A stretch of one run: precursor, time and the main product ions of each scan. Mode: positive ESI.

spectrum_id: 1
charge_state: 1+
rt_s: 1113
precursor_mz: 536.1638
mz_array: [147.0656, 149.0448, 167.0554, 221.0843, 223.0637, 225.0428, 239.0951, 281.0511, 299.0616, 326.9658, 341.0177, 344.9764, 355.0696, 359.0287, 415.0368, 503.1069]
intensity_array: [132, 519, 67, 154, 116, 37, 50, 1000, 763, 122, 163, 188, 26, 123, 571, 34]

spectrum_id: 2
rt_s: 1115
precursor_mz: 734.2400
mz_array: [184.0125, 185.0234, 186.0956, 237.0060, 238.1447, 239.0718, 684.2809, 685.1203]
intensity_array: [1000, 216, 36, 21, 28, 49, 54, 458]

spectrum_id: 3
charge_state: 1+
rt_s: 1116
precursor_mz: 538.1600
mz_array: [147.0656, 149.0448, 150.0440, 151.0415, 221.0845, 223.0683, 281.0511, 282.0517, 283.0482, 299.0613, 300.0616, 301.0590, 328.9629, 343.0151, 346.9740, 361.0248, 416.0356, 417.0346]
intensity_array: [215, 970, 138, 261, 193, 101, 938, 392, 1000, 718, 289, 826, 215, 189, 313, 143, 163, 906]

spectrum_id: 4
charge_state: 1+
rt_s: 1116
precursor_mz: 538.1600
mz_array: [280.9832, 282.0783, 282.9828, 298.9697, 301.0956, 504.9707, 520.9947]
intensity_array: [100, 62, 142, 28, 40, 571, 1000]

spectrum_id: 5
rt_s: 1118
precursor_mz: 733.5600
mz_array: [184.0343, 185.0228, 684.0687]
intensity_array: [1000, 186, 286]

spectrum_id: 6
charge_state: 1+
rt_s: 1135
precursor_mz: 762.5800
mz_array: [124.9997, 127.0040, 184.0734, 185.0770, 186.0777, 187.0814]
intensity_array: [43, 20, 1000, 435, 463, 103]

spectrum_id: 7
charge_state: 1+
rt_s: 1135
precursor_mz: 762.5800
mz_array: [184.0135, 185.0053, 186.0394, 187.1444]
intensity_array: [1000, 602, 580, 143]

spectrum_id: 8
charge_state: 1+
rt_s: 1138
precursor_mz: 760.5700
mz_array: [184.0284, 185.0183, 186.1311]
intensity_array: [1000, 268, 105]

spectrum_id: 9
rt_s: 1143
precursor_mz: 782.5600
mz_array: [146.9817, 184.0732, 576.5076, 577.5108, 597.4850, 598.4886, 599.4923, 722.4800, 723.4849, 782.5603]
intensity_array: [147, 1000, 43, 46, 26, 128, 134, 95, 115, 114]

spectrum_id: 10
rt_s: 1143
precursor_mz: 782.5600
mz_array: [183.9686, 597.4036, 598.4017, 599.4048, 721.6375, 722.4087, 723.3523]
intensity_array: [240, 41, 218, 78, 152, 1000, 348]

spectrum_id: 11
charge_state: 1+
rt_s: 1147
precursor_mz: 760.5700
mz_array: [184.0217, 185.0132, 186.0626]
intensity_array: [1000, 340, 109]

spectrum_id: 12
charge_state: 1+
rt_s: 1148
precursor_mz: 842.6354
mz_array: [114.9063, 146.9817, 174.9834, 176.1758, 184.0733, 223.0189, 300.8313, 343.7633, 348.9635, 378.7161, 382.1666, 518.4450, 654.2756, 659.5013, 680.9131, 720.9000, 758.6440, 783.4858]
intensity_array: [33, 144, 36, 31, 1000, 31, 41, 30, 31, 36, 41, 33, 30, 484, 33, 43, 37, 92]

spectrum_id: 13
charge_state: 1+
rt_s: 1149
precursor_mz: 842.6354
mz_array: [184.0563, 504.3573, 659.5446, 781.5857, 783.4621, 784.5663, 806.5607]
intensity_array: [61, 29, 138, 28, 953, 1000, 26]

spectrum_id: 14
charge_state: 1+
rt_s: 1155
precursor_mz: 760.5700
mz_array: [184.0318, 185.0483, 186.0874]
intensity_array: [1000, 295, 115]

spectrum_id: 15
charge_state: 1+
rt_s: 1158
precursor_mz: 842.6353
mz_array: [511.4178, 586.2098, 600.4193, 659.5389, 775.5782, 776.6868, 777.6083, 782.3245, 783.4457, 784.6179, 796.5020, 806.5112, 807.6227, 808.5389, 813.1708, 824.6754]
intensity_array: [34, 21, 25, 189, 116, 87, 22, 112, 880, 1000, 20, 103, 40, 33, 30, 57]

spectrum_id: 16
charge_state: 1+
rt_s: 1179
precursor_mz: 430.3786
mz_array: [136.0593, 149.0047, 163.0000, 164.0014, 165.0122, 165.9896, 175.0476, 177.0273, 191.0314, 201.0329, 205.0133, 206.0415, 219.0864, 387.2522, 401.2527, 402.2509, 411.2713, 412.2973]
intensity_array: [34, 41, 101, 307, 1000, 168, 33, 37, 47, 28, 405, 43, 71, 101, 126, 92, 126, 117]

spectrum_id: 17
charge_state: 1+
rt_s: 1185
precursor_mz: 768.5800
mz_array: [184.0276, 185.0088, 186.0954, 526.4117, 527.3376, 528.3746, 585.4844, 626.6438, 627.5395, 709.4849]
intensity_array: [1000, 234, 57, 35, 64, 35, 29, 22, 157, 110]

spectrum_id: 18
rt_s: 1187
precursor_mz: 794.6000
mz_array: [183.9686, 184.9646, 186.0459, 507.3017, 526.2368, 527.2638, 528.3554, 611.4838, 613.6149, 734.4199, 735.3951]
intensity_array: [1000, 209, 35, 21, 42, 93, 31, 147, 38, 22, 549]

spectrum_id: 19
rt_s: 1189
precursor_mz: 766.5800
mz_array: [183.9689, 526.2254, 586.4950, 625.4103, 706.4126, 707.4100]
intensity_array: [289, 29, 23, 1000, 172, 100]

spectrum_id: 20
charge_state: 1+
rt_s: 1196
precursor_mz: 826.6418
mz_array: [183.9899, 462.1116, 464.2887, 488.2879, 491.4725, 520.1857, 643.5942, 646.5460, 690.7653, 764.5181, 766.4410, 767.4746, 768.4166, 791.4586, 792.4606, 794.4766, 808.7115, 809.5001]
intensity_array: [179, 91, 148, 96, 142, 151, 80, 106, 89, 109, 206, 1000, 469, 110, 116, 311, 349, 265]

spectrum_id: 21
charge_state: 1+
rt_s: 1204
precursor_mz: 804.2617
mz_array: [207.0025, 237.0121, 311.0587, 533.0843, 754.2416, 755.1070]
intensity_array: [23, 302, 37, 48, 127, 1000]

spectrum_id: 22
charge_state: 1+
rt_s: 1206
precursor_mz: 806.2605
mz_array: [163.0603, 184.0732, 223.0639, 237.0794, 238.0800, 239.0758, 311.0981, 312.0991, 313.0952, 623.5018]
intensity_array: [33, 38, 27, 1000, 273, 270, 60, 23, 27, 31]

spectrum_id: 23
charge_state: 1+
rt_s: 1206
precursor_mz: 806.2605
mz_array: [237.0812, 238.0647, 239.0466, 311.1538, 535.2350, 623.4442, 747.4780, 755.4380, 756.5881, 757.2028]
intensity_array: [212, 72, 64, 25, 32, 27, 108, 43, 243, 1000]

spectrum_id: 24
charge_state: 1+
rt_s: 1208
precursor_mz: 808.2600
mz_array: [163.0606, 184.0732, 223.0627, 225.0599, 237.0793, 238.0798, 239.0757, 240.0767, 241.0722, 311.0976, 312.0988, 313.0952, 314.0958, 624.5065]
intensity_array: [25, 244, 27, 22, 1000, 476, 706, 138, 53, 33, 35, 47, 22, 39]

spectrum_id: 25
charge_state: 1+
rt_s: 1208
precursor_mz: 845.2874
mz_array: [184.0970, 329.0959, 464.3498, 506.4111, 550.3934, 551.4492, 552.1991, 651.3734, 661.5674, 662.5319, 681.0342, 756.5267, 784.6735, 785.6135, 786.5195, 798.4830, 832.6119, 833.5551]
intensity_array: [192, 50, 162, 31, 81, 175, 53, 45, 186, 98, 60, 107, 92, 1000, 287, 75, 47, 70]

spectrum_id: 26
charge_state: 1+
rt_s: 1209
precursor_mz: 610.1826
mz_array: [147.0658, 149.0450, 221.0846, 225.0434, 239.0953, 266.9992, 281.0515, 285.0100, 299.0621, 326.9661, 344.9770, 355.0703, 400.9849, 415.0374, 418.9956, 489.0561]
intensity_array: [36, 151, 305, 24, 101, 92, 193, 208, 146, 21, 36, 1000, 155, 107, 48, 28]

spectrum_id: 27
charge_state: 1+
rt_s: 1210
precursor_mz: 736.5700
mz_array: [184.0421, 185.0333, 186.0443]
intensity_array: [1000, 297, 103]

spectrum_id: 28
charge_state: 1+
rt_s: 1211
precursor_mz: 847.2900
mz_array: [184.0903, 464.3660, 465.2918, 478.4081, 507.3528, 550.8543, 551.5931, 552.9125, 553.7233, 590.4191, 663.5298, 664.5360, 724.5136, 756.9494, 786.5431, 787.5344, 788.5012, 833.6381]
intensity_array: [249, 261, 228, 256, 157, 246, 879, 250, 251, 135, 562, 412, 129, 247, 165, 1000, 473, 245]

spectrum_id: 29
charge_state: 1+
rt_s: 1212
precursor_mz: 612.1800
mz_array: [221.0491, 223.0291, 266.9469, 281.0265, 282.0703, 283.0446, 355.0255, 356.0348, 357.0206, 371.0563, 372.0558, 373.0251, 579.0751, 595.1690]
intensity_array: [41, 26, 21, 46, 21, 23, 593, 380, 1000, 21, 23, 38, 79, 27]

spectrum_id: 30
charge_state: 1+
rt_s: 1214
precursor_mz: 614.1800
mz_array: [149.0449, 151.0416, 221.0843, 222.0852, 223.0808, 268.9963, 281.0513, 283.0483, 285.0093, 287.0065, 301.0591, 355.0698, 356.0705, 357.0675, 358.0677, 359.0653, 402.9822, 404.9800]
intensity_array: [243, 144, 274, 136, 293, 137, 121, 230, 134, 271, 175, 237, 269, 1000, 491, 583, 167, 183]

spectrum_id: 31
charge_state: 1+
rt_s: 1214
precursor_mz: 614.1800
mz_array: [221.0920, 223.0618, 283.0090, 283.9981, 285.0968, 355.0782, 356.0004, 356.9949, 358.0002, 359.0005, 373.0996, 374.1668, 375.0254, 581.0169, 596.9852]
intensity_array: [28, 37, 62, 20, 26, 195, 213, 1000, 499, 674, 56, 21, 29, 110, 49]

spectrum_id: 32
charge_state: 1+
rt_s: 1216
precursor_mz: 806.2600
mz_array: [163.0608, 184.0732, 223.0641, 237.0794, 238.0798, 239.0758, 311.0981, 312.0994, 313.0951]
intensity_array: [21, 72, 31, 1000, 262, 271, 60, 21, 42]

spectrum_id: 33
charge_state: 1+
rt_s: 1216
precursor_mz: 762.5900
mz_array: [184.0157, 185.0265, 185.9860]
intensity_array: [1000, 268, 106]

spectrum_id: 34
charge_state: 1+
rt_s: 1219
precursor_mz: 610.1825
mz_array: [147.0654, 149.0448, 221.0843, 225.0428, 239.0950, 266.9987, 281.0511, 285.0097, 299.0615, 326.9648, 344.9765, 355.0698, 400.9843, 415.0368, 418.9946, 489.0558]
intensity_array: [34, 150, 303, 21, 97, 87, 205, 223, 142, 23, 34, 1000, 152, 111, 47, 26]

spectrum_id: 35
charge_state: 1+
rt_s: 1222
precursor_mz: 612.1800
mz_array: [149.0448, 221.0843, 222.0858, 223.0810, 239.0951, 266.9997, 281.0510, 283.0489, 285.0103, 286.0104, 287.0068, 299.0614, 301.0588, 355.0702, 356.0705, 357.0674, 402.9823, 417.0343]
intensity_array: [224, 321, 72, 124, 117, 87, 160, 115, 182, 73, 146, 123, 88, 603, 351, 1000, 170, 141]

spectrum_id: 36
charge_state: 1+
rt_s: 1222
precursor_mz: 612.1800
mz_array: [221.0782, 269.1047, 281.0145, 283.0400, 355.0310, 356.0290, 357.0227, 371.0870, 373.1628, 579.0785, 595.0140]
intensity_array: [27, 22, 56, 35, 594, 446, 1000, 28, 45, 66, 45]

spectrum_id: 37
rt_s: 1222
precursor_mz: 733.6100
mz_array: [184.0732, 185.0769, 186.0777]
intensity_array: [1000, 257, 119]

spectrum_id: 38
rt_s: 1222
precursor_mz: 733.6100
mz_array: [183.9797, 184.9951, 186.0596, 715.4725]
intensity_array: [1000, 279, 135, 166]

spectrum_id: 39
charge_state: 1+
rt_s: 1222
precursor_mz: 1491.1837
mz_array: [713.6378, 731.5508, 745.5994, 760.5370, 774.5920, 943.5460]
intensity_array: [31, 579, 26, 961, 103, 1000]

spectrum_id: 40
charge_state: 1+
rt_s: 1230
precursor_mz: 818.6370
mz_array: [184.0099, 504.3716, 505.3355, 506.4764, 526.3441, 527.3786, 528.4476, 552.4188, 666.3503, 676.2276, 677.2524, 678.0608, 690.3979, 759.5198, 760.6078, 772.5743, 788.6010, 800.2424]
intensity_array: [486, 190, 65, 30, 91, 70, 49, 69, 29, 85, 138, 24, 101, 250, 1000, 20, 22, 26]

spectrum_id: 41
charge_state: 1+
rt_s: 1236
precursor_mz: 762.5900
mz_array: [184.0450, 185.0410, 186.0439, 378.2435, 385.2523]
intensity_array: [1000, 255, 109, 54, 21]

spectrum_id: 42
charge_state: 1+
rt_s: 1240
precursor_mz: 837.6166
mz_array: [184.0321, 185.0069, 186.0110, 526.3343]
intensity_array: [1000, 205, 103, 29]

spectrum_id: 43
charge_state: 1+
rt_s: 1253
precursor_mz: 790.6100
mz_array: [124.9999, 184.0734, 185.0770, 186.0777, 187.0814]
intensity_array: [43, 1000, 418, 422, 81]

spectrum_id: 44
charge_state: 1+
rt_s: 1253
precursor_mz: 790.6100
mz_array: [183.9689, 184.9563, 185.9706, 187.0234, 649.5207, 731.5349, 747.4164]
intensity_array: [1000, 464, 417, 75, 60, 25, 48]

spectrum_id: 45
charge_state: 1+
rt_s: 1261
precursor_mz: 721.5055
mz_array: [184.0543, 185.2065, 208.1742, 248.1906, 258.1825, 349.3647, 416.3683, 578.5370, 580.7402, 596.6481, 597.4518, 606.4495, 650.2258, 661.4543, 663.6357, 689.6375, 703.6307, 704.5331]
intensity_array: [1000, 160, 148, 223, 187, 173, 142, 239, 262, 317, 802, 288, 127, 175, 244, 328, 657, 521]

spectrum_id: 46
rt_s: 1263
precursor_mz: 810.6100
mz_array: [184.0152, 184.9669, 625.5506, 626.5037, 627.5022, 630.6133, 648.6727, 749.6315, 750.4803, 751.4633, 791.6182, 792.6069]
intensity_array: [694, 43, 38, 204, 79, 65, 28, 119, 1000, 392, 55, 64]

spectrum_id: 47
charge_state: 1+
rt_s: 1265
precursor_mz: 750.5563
mz_array: [124.9998, 146.9816, 184.0731, 185.0767, 186.0777, 361.2748, 387.2868, 603.5309, 604.5397, 626.5198]
intensity_array: [28, 151, 1000, 216, 63, 29, 30, 26, 43, 68]

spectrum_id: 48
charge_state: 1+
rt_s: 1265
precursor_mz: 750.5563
mz_array: [184.0504, 185.0528, 186.0481, 361.2535, 364.3029, 387.3321, 390.2790, 392.2535, 603.6888, 604.5067, 609.5256, 625.5117, 626.5585, 663.4899, 706.5903, 707.5359, 731.8966, 732.6709]
intensity_array: [593, 134, 53, 101, 164, 54, 400, 56, 33, 59, 89, 528, 1000, 110, 35, 136, 34, 62]

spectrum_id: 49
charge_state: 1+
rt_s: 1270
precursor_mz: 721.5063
mz_array: [125.0000, 184.0733, 185.0769, 186.0777]
intensity_array: [27, 1000, 273, 153]

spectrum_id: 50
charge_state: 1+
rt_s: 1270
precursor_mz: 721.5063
mz_array: [184.0191, 184.9901, 186.1075, 283.1773, 479.2967, 480.3919, 482.4713, 597.4709, 703.6954]
intensity_array: [1000, 316, 139, 26, 62, 59, 24, 43, 35]

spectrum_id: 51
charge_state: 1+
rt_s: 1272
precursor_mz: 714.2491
mz_array: [206.9579, 221.0614, 223.0440, 237.0521, 311.0774, 337.2706, 355.0479, 371.0693, 378.2101, 385.0492, 429.0339, 445.0913, 459.0264, 533.1407, 696.5451]
intensity_array: [58, 24, 25, 1000, 153, 32, 74, 92, 108, 58, 21, 49, 59, 25, 25]

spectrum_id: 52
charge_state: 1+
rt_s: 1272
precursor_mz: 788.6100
mz_array: [124.9998, 184.0733, 185.0769, 186.0777]
intensity_array: [33, 1000, 198, 66]

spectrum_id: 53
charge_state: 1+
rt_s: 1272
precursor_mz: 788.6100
mz_array: [184.0367, 185.0595, 186.0399, 439.2694, 504.2953]
intensity_array: [1000, 180, 53, 26, 45]

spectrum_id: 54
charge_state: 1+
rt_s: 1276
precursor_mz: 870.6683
mz_array: [184.0732, 200.7773, 249.3133, 255.2766, 304.0184, 310.0049, 347.8601, 459.7705, 489.9662, 624.5068, 736.8896, 773.6341]
intensity_array: [1000, 25, 25, 25, 25, 57, 25, 30, 26, 30, 36, 25]

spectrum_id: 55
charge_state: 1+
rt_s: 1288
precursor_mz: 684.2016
mz_array: [147.0657, 149.0449, 207.0325, 221.0845, 223.0638, 225.0430, 239.0952, 266.9991, 281.0514, 285.0099, 299.0619, 341.0179, 355.0703, 359.0288, 400.9846, 418.9955, 429.0887, 475.0034]
intensity_array: [88, 308, 80, 470, 71, 274, 160, 89, 191, 177, 140, 1000, 719, 788, 160, 57, 442, 82]

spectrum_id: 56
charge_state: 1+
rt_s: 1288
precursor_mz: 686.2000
mz_array: [149.0449, 221.0844, 223.0796, 225.0432, 239.0950, 285.0096, 341.0177, 342.0184, 343.0155, 355.0701, 356.0705, 357.0678, 359.0288, 360.0294, 361.0261, 429.0881, 430.0896, 431.0869]
intensity_array: [584, 750, 258, 469, 236, 235, 939, 572, 1000, 676, 368, 733, 783, 425, 805, 290, 236, 555]

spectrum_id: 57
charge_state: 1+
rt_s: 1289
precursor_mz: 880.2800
mz_array: [163.0606, 223.0640, 237.0796, 238.0802, 239.0761, 311.0982, 312.0992, 313.0958]
intensity_array: [44, 42, 1000, 263, 221, 58, 21, 24]

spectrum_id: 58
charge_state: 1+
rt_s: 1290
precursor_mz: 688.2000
mz_array: [149.0447, 221.0843, 223.0800, 341.0175, 342.0181, 343.0155, 344.0156, 345.0132, 357.0676, 358.0676, 359.0360, 359.0599, 360.0288, 361.0261, 362.0266, 363.0239, 431.0873, 433.0849]
intensity_array: [456, 461, 321, 325, 310, 1000, 392, 315, 705, 266, 251, 267, 254, 808, 283, 281, 415, 305]

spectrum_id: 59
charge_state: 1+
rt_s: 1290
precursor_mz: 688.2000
mz_array: [341.1369, 342.0565, 343.0664, 344.1161, 345.0064, 355.0998, 356.1490, 357.2025, 358.1059, 359.0612, 361.0202, 429.1445, 430.1403, 431.1020, 432.1183, 433.0942, 449.1512, 671.0022]
intensity_array: [55, 75, 168, 63, 101, 47, 77, 219, 72, 131, 46, 157, 250, 1000, 556, 878, 37, 33]

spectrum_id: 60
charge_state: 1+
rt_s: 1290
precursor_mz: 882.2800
mz_array: [163.0602, 207.0667, 223.0641, 237.0793, 238.0798, 239.0757, 240.0774, 241.0724, 311.0979, 312.0973, 313.0947]
intensity_array: [44, 21, 39, 1000, 429, 554, 96, 29, 46, 27, 37]

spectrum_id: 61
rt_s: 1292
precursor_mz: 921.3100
mz_array: [464.1941, 490.3180, 528.6278, 537.2523, 540.2084, 610.1265, 611.4865, 636.4497, 649.4481, 789.3035, 821.5588, 823.5293, 835.5415, 836.5551, 858.6955, 860.3707, 861.5632, 903.5457]
intensity_array: [116, 156, 127, 101, 93, 100, 80, 187, 150, 116, 80, 81, 885, 521, 94, 667, 1000, 91]

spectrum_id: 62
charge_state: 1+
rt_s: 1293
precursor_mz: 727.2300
mz_array: [184.1414, 267.1738, 281.1061, 337.3922, 345.1844, 364.2861, 365.2997, 390.4130, 391.3383, 392.3361, 418.8346, 491.7457, 586.5940, 667.6990, 669.7611, 698.2622, 708.6821, 710.3953]
intensity_array: [408, 380, 205, 255, 205, 784, 810, 454, 245, 342, 295, 222, 205, 365, 428, 283, 527, 1000]

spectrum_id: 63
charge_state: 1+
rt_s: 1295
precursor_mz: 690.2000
mz_array: [149.0445, 151.0414, 221.0835, 223.0806, 227.0394, 287.0079, 343.0151, 344.0152, 345.0136, 346.0147, 357.0682, 358.0675, 359.0642, 361.0273, 362.0273, 363.0245, 364.0272, 433.0875]
intensity_array: [500, 308, 339, 578, 325, 285, 931, 781, 1000, 292, 597, 461, 660, 706, 596, 884, 292, 367]

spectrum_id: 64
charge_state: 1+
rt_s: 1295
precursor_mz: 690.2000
mz_array: [342.9941, 344.1619, 345.1002, 346.1405, 356.1621, 357.0631, 358.1227, 359.0773, 360.0571, 361.0819, 430.1306, 431.0823, 432.0876, 433.0554, 434.1385, 435.1397, 449.0008, 671.6592]
intensity_array: [77, 57, 175, 52, 33, 170, 141, 213, 125, 72, 111, 473, 554, 1000, 467, 470, 49, 43]

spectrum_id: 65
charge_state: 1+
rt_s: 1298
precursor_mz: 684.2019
mz_array: [147.0657, 149.0448, 207.0323, 221.0844, 223.0638, 225.0429, 239.0951, 266.9988, 281.0511, 285.0098, 299.0617, 341.0176, 355.0700, 359.0286, 400.9844, 418.9947, 429.0885, 475.0034]
intensity_array: [87, 313, 77, 529, 80, 312, 165, 82, 205, 204, 145, 1000, 739, 759, 177, 53, 439, 80]

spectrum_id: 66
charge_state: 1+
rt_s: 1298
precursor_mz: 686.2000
mz_array: [149.0447, 221.0844, 225.0427, 239.0953, 281.0506, 285.0091, 341.0173, 342.0180, 343.0152, 355.0701, 356.0700, 357.0677, 359.0288, 360.0284, 361.0260, 402.9830, 429.0871, 431.0859]
intensity_array: [574, 697, 434, 265, 195, 192, 922, 434, 1000, 619, 348, 625, 682, 396, 718, 229, 296, 492]

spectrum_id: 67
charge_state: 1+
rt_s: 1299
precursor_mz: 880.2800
mz_array: [163.0607, 223.0638, 237.0792, 238.0797, 239.0757, 311.0981, 313.0943]
intensity_array: [34, 33, 1000, 244, 200, 49, 26]

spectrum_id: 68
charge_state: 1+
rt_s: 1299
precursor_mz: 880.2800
mz_array: [237.0582, 238.0569, 239.1410, 311.0631, 607.1765, 608.1909, 609.2297, 830.4083, 831.1733]
intensity_array: [157, 68, 42, 21, 22, 23, 59, 211, 1000]

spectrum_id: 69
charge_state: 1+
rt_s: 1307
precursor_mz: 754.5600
mz_array: [294.2729, 295.3309, 361.2559, 362.2262, 363.2176, 392.2538, 393.2455, 394.2396, 613.4848, 735.5651, 736.5042]
intensity_array: [26, 31, 163, 261, 159, 667, 1000, 518, 53, 38, 255]

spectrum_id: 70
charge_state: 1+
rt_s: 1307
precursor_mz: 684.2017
mz_array: [147.0655, 149.0448, 207.0325, 221.0843, 223.0635, 225.0430, 239.0952, 266.9989, 281.0511, 285.0099, 299.0618, 341.0177, 355.0699, 359.0287, 400.9848, 418.9953, 429.0885, 475.0036]
intensity_array: [77, 324, 81, 456, 70, 323, 148, 83, 174, 193, 140, 1000, 716, 793, 172, 54, 410, 92]

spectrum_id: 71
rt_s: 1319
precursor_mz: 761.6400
mz_array: [184.0211, 185.0230, 186.0506, 743.5968]
intensity_array: [1000, 303, 103, 238]

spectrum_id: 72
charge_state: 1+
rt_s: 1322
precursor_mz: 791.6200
mz_array: [124.9997, 184.0733, 185.0768, 186.0776, 187.0810]
intensity_array: [32, 1000, 288, 197, 20]

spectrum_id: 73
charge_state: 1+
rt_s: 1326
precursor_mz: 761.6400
mz_array: [184.0153, 185.0442, 186.0289, 742.9418, 743.7047]
intensity_array: [1000, 281, 109, 51, 177]

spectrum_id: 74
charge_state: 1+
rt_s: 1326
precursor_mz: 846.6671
mz_array: [92.0307, 100.0656, 103.8974, 124.0891, 146.9818, 184.0733, 307.9270, 330.0955, 336.0540, 390.0700, 472.2242, 596.7173, 598.5435, 612.0182, 663.5791, 782.3824, 787.5548, 813.6311]
intensity_array: [60, 58, 60, 61, 136, 1000, 69, 69, 57, 63, 72, 65, 66, 61, 90, 80, 153, 58]

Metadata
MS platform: LTQ Velos ETD
Run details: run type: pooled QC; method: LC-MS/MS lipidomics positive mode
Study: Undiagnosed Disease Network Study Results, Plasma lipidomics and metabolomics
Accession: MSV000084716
